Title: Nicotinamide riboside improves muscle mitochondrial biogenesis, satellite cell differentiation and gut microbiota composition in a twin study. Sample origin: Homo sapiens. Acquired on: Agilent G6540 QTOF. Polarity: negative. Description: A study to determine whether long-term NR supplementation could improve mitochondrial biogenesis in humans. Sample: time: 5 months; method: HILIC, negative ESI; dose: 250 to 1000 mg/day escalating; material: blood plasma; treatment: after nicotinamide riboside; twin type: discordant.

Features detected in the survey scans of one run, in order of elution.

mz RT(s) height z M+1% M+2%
479.000 310 8.5e2 - - -
502.997 311 9.8e2 - - -
494.981 311 8.9e2 - - -
630.999 311 8.3e2 - - -
505.001 311 8.2e2 - - -
426.990 312 1.1e3 - - -
709.001 312 9.6e2 - - -
370.995 312 9.5e2 - - -
262.991 312 8.6e2 - - -
690.995 312 8.5e2 - - -
390.999 312 1.3e3 - - -
580.989 312 1.0e3 - - -
304.992 312 9.4e2 - - -
546.997 312 9.1e2 - - -
560.995 312 8.4e2 - - -
346.997 312 8.3e2 - - -
306.998 313 1.2e3 - - -
500.995 313 1.0e3 - - -
336.993 313 1.0e3 - - -
470.995 313 9.9e2 - - -
302.990 313 8.2e2 - - -
350.996 313 1.0e3 - - -
787.001 313 9.7e2 - - -
400.999 313 9.0e2 - - -
681.002 313 8.8e2 - - -
542.997 313 8.8e2 - - -
601.000 314 9.2e2 - - -
436.997 314 8.7e2 - - -
414.995 315 1.1e3 - - -
544.989 315 1.1e3 - - -
504.998 315 1.0e3 - - -
448.991 315 9.7e2 - - -
484.995 315 9.4e2 - - -
569.000 315 8.5e2 - - -
482.997 315 1.2e3 - - -
422.999 315 1.1e3 - - -
236.996 315 1.1e3 - - -
168.990 315 1.1e3 - - -
430.996 315 1.0e3 - - -
567.002 315 9.3e2 - - -
424.990 315 9.0e2 - - -
444.984 315 8.9e2 - - -
240.993 315 8.8e2 - - -
536.996 315 8.7e2 - - -
563.003 315 8.5e2 - - -
550.998 315 8.3e2 - - -
881.007 315 8.1e2 - - -
416.992 316 1.2e3 - - -
496.997 316 1.0e3 - - -
176.998 316 1.0e3 - - -
606.998 316 1.0e3 - - -
288.996 316 9.8e2 - - -
348.996 316 9.7e2 - - -
655.001 316 9.4e2 - - -
576.994 316 9.3e2 - - -
228.992 316 8.8e2 - - -
362.989 316 8.7e2 - - -
242.990 316 8.5e2 - - -
726.995 316 8.1e2 - - -
512.995 317 1.1e3 - - -
679.004 317 9.3e2 - - -
460.996 317 9.0e2 - - -
291.001 317 8.8e2 - - -
298.996 317 8.4e2 - - -
61.988 317 1.2e3 - - -
254.989 318 1.2e3 - - -
473.000 318 1.1e3 - - -
262.993 318 1.1e3 - - -
468.996 318 1.1e3 - - -
537.003 318 9.2e2 - - -
338.994 318 9.2e2 - - -
644.988 318 8.7e2 - - -
661.004 318 8.6e2 - - -
569.007 318 1.1e3 - - -
555.002 318 1.1e3 - - -
442.993 318 9.7e2 - - -
342.988 318 9.4e2 - - -
586.999 318 9.4e2 - - -
531.006 318 9.4e2 - - -
747.004 318 9.1e2 - - -
318.993 318 8.4e2 - - -
506.991 319 9.8e2 - - -
622.998 319 9.7e2 - - -
107.035 319 9.6e2 - - -
582.998 319 9.4e2 - - -
494.983 319 9.3e2 - - -
565.001 319 9.0e2 - - -
478.994 319 8.9e2 - - -
659.005 319 8.2e2 - - -
524.997 320 1.1e3 - - -
131.035 320 1.1e3 - - -
591.001 320 1.0e3 - - -
362.993 320 1.0e3 - - -
149.045 320 9.9e2 - - -
638.996 320 9.3e2 - - -
494.991 320 9.2e2 - - -
284.996 320 8.6e2 - - -
360.995 320 8.5e2 - - -
396.992 320 1.0e3 - - -
102.956 320 1.0e3 - - -
